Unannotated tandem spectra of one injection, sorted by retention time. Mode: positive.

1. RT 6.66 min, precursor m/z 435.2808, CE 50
70.065   96; 86.096   100; 120.081   59; 157.949   38; 214.899   37

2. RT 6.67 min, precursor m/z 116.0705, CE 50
70.065   100; 116.070   23

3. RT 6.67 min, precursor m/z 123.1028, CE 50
59.068   20; 76.094   100

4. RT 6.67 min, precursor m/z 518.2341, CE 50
70.065   55; 72.080   48; 74.060   51; 80.008   47; 101.060   54; 116.071   86; 118.087   100; 160.982   45; 161.000   46; 503.709   50

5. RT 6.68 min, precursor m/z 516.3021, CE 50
70.065   100; 84.081   46; 86.096   31; 437.872   29

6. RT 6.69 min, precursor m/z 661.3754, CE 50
70.065   100; 86.096   48; 208.140   33; 344.929   31

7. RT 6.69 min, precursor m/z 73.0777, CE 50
55.054   9; 56.058   100; 58.061   11

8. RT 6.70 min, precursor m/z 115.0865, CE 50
70.065   100; 115.086   6

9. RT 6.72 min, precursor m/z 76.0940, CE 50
59.068   100; 60.067   13; 76.094   77

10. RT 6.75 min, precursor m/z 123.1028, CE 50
59.067   18; 76.094   100

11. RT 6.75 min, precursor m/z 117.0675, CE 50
70.065   27; 71.068   100

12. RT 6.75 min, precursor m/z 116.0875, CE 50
70.065   100

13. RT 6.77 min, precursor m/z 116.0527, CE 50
70.065   100

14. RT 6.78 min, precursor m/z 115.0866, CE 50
70.065   100

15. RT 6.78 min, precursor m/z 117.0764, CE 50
70.065   29; 71.068   100; 117.074   28

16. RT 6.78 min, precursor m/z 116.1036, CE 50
70.065   100

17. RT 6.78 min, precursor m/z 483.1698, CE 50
56.907   34; 86.096   52; 110.071   100; 253.154   58; 326.129   42; 370.162   41

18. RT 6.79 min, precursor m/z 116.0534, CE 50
70.065   100

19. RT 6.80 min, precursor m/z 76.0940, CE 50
59.068   100; 60.067   14; 76.094   83

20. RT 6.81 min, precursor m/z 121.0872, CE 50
74.078   100; 121.087   22

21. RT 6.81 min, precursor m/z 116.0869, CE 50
70.065   100

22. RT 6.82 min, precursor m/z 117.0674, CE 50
70.065   29; 71.068   100

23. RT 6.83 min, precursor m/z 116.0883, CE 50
70.065   100

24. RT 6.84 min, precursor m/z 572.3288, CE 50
70.065   84; 110.072   8; 116.768   6; 213.124   30; 228.417   100; 438.620   6

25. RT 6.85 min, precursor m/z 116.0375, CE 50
70.065   100

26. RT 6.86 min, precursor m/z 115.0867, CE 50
70.065   100

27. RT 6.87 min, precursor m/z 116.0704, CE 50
70.065   100; 116.071   22

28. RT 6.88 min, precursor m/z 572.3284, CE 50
64.909   17; 70.065   100; 213.123   31; 439.016   20

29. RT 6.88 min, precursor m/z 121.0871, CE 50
74.078   100; 121.087   18

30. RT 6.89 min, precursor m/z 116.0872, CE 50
70.065   100

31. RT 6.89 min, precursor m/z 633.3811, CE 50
86.097   100; 108.027   59; 126.053   64; 337.195   62

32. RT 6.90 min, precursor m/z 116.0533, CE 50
70.065   100

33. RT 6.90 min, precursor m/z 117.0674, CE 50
70.065   29; 71.068   100

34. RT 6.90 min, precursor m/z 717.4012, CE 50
86.096   70; 183.149   100; 211.144   34; 261.147   20; 358.197   39

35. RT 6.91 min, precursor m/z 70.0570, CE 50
43.054   100; 68.049   68

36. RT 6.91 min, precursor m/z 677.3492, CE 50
72.080   54; 78.088   33; 86.096   53; 185.164   33; 221.092   100; 318.145   98; 409.152   36

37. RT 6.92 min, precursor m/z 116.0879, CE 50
70.065   100

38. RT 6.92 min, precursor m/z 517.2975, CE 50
70.065   92; 72.081   62; 101.876   65; 158.092   100; 406.713   66; 474.176   77; 507.985   67

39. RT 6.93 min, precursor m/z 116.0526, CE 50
70.065   100

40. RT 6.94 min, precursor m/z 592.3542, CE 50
70.065   99; 332.361   83; 425.337   90; 528.825   91; 574.608   100

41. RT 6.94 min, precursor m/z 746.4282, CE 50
86.097   21; 187.108   100; 403.008   21; 429.886   22; 475.977   22; 513.949   19

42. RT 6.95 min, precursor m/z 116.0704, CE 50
70.065   100; 116.071   23

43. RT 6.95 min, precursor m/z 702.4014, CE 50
77.255   5; 85.591   5; 106.185   5; 187.108   15; 228.424   100

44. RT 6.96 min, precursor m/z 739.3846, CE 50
152.032   17; 170.042   34; 251.137   18; 380.179   100; 382.195   48

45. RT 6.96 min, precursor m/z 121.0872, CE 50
74.078   100; 121.087   22

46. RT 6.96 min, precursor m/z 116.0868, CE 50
70.065   100

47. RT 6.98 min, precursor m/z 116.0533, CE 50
70.065   100

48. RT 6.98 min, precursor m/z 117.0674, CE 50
70.065   30; 71.068   100

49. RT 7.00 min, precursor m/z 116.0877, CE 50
70.065   100

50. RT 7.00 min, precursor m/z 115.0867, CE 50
70.065   100

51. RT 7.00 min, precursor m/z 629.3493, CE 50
70.065   100; 84.938   68; 151.821   61; 202.173   64

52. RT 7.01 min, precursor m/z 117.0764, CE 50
70.065   29; 71.068   100; 117.074   27

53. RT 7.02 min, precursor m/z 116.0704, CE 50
70.065   100; 116.071   24

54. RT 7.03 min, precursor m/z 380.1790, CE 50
70.065   72; 154.047   50; 154.991   45; 267.095   78; 363.366   52; 380.182   100

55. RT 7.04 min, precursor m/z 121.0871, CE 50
74.078   100; 104.058   8; 121.086   24

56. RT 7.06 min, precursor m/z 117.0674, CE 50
70.065   31; 71.068   100

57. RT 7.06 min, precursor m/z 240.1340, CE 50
56.049   8; 83.060   26; 84.081   96; 110.072   9; 111.075   17; 123.076   8; 129.065   34; 129.102   12; 149.108   25; 168.096   18;
194.129   45; 195.113   53; 196.091   12; 223.108   36; 240.136   100

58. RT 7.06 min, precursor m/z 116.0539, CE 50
70.065   100

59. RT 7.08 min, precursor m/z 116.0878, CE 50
70.065   100

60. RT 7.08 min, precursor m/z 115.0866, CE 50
70.065   100

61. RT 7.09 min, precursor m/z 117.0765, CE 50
70.065   28; 71.068   100; 117.074   27

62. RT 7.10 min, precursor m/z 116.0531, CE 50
70.065   100

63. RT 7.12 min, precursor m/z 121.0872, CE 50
74.078   100; 103.054   4; 104.057   12; 121.085   33

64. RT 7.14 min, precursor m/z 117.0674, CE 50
70.065   27; 71.068   100

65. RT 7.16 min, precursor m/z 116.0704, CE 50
70.065   100; 116.070   21

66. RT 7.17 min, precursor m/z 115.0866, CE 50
70.065   100

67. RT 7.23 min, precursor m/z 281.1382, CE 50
70.065   100; 71.068   34; 72.072   5

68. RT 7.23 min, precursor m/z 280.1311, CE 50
70.065   100; 71.068   36

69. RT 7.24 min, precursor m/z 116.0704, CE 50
70.065   100; 116.071   21

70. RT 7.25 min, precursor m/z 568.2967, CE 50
70.065   100; 108.915   12; 130.052   11; 179.907   12; 467.265   11

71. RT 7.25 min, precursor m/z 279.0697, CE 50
70.065   100

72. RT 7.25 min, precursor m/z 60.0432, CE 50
42.034   24; 43.018   22; 44.314   2; 47.227   2; 49.170   2; 60.044   100

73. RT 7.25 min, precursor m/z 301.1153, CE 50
70.065   59; 72.081   78; 98.097   68; 98.924   44; 204.062   100; 301.118   65

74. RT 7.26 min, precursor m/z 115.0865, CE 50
70.065   100; 115.087   4

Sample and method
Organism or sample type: Escherichia coli
Mass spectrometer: Thermo Orbitrap Exploris 240
Strain: clinical isolate
Time: 2 h
Dose: 4x MIC
Material: culture supernatant
Data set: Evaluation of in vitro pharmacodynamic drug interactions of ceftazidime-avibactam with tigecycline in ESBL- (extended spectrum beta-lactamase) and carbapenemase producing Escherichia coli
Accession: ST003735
